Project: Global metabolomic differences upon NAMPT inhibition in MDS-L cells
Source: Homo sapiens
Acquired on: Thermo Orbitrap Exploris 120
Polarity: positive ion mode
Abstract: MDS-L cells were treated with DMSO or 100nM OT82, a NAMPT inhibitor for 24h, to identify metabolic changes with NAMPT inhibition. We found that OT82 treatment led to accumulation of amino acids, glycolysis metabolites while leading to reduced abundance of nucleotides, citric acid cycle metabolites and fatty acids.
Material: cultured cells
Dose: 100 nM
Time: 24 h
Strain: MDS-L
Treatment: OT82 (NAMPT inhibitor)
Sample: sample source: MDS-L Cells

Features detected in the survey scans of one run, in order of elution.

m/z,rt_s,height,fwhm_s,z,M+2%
135.079,130,9.1e4,1,-,-
82.048,130,8.8e4,1,-,-
271.188,130,2.9e5,2,-,-
295.191,130,2.6e5,1,-,-
537.119,130,1.2e5,2,-,-
183.988,131,1.0e5,8,-,-
127.112,131,6.5e4,1,-,-
83.208,131,2.1e5,2,-,-
134.095,131,1.7e5,3,-,-
134.097,131,1.5e5,3,-,-
205.017,131,1.9e5,15,-,-
699.632,131,2.2e5,2,-,-
408.293,132,1.8e5,2,-,-
710.664,132,1.4e5,2,-,-
68.994,132,1.0e5,3,-,-
294.866,132,7.2e4,5,-,-
98.014,132,8.9e4,3,-,-
293.172,132,7.7e4,1,-,-
440.869,132,1.2e5,9,-,-
130.522,132,1.2e5,5,-,-
180.990,132,8.8e4,8,-,-
84.081,132,7.0e4,2,-,-
306.895,133,6.8e4,2,-,-
410.348,133,6.6e4,2,-,-
498.400,133,5.4e4,4,-,-
174.128,133,1.7e5,73,-,-
186.981,133,1.0e5,9,-,-
135.081,133,9.1e4,3,-,-
132.102,133,8.0e4,1,-,-
109.524,133,7.0e4,2,-,-
244.074,133,6.4e4,2,-,-
746.570,133,6.1e4,6,-,-
426.358,133,3.5e5,2,1,-
67.042,133,1.3e5,3,-,-
158.096,133,1.1e5,98,-,-
725.532,133,1.0e5,2,-,-
127.039,133,5.9e4,2,-,-
328.357,133,1.6e5,2,-,-
77.999,133,9.7e4,3,-,-
256.227,133,7.6e4,2,-,-
806.569,133,5.2e4,4,-,-
854.407,133,4.9e4,2,-,-
155.992,133,4.7e4,2,-,-
781.557,133,4.5e4,7,-,-
769.557,133,4.1e4,8,-,-
346.347,134,1.4e5,2,-,-
451.209,134,1.2e5,2,-,-
111.522,134,1.1e5,5,-,-
407.183,134,8.0e4,1,-,-
496.385,134,4.3e4,3,-,-
747.574,134,4.3e4,3,-,-
99.512,134,2.2e5,5,-,-
430.259,134,1.1e5,1,-,-
195.993,134,1.1e5,6,-,-
500.380,134,8.0e4,2,-,-
200.972,134,4.8e4,3,-,-
402.228,134,4.1e4,1,-,-
385.201,134,3.3e4,1,-,-
165.991,134,2.9e4,4,-,-
358.347,134,1.2e5,3,-,-
587.707,134,5.6e4,1,-,-
535.288,134,5.1e4,2,-,-
168.919,134,3.9e4,5,-,-
224.989,134,3.3e4,3,-,-
704.523,134,2.9e4,4,-,-
456.353,134,9.0e4,2,-,-
90.008,134,6.3e4,1,-,-
331.188,134,6.2e4,2,-,-
235.133,134,4.9e4,2,-,-
367.332,134,4.6e4,2,-,-
558.021,134,4.4e4,2,-,-
408.257,134,4.3e4,2,-,-
406.244,134,4.1e4,2,-,-
552.286,134,3.7e4,2,-,-
131.162,134,3.7e4,9,-,-
369.262,134,3.6e4,4,-,-
461.308,134,3.5e4,2,-,-
257.115,134,2.9e4,2,-,-
337.105,135,2.3e5,2,1,-
412.327,135,6.6e4,2,-,-
754.537,135,6.4e4,7,-,-
288.254,135,5.9e4,2,-,-
417.282,135,5.2e4,2,-,-
351.215,135,5.1e4,2,-,-
337.235,135,4.8e4,5,-,-
319.188,135,4.8e4,2,-,-
457.314,135,4.1e4,3,-,-
463.278,135,3.2e4,2,-,-
746.607,135,3.1e4,4,-,-
178.991,135,2.6e4,3,-,-
325.199,135,2.6e4,2,-,-
330.264,135,4.8e5,2,1,-
302.233,135,4.5e5,2,1,-
83.061,135,4.2e5,1,-,-
99.055,135,2.8e5,2,-,-
285.206,135,1.8e5,2,1,-
249.182,135,7.6e4,1,-,-
132.531,135,7.3e4,5,-,-
152.995,135,6.6e4,5,-,-
574.301,135,5.4e4,2,-,-
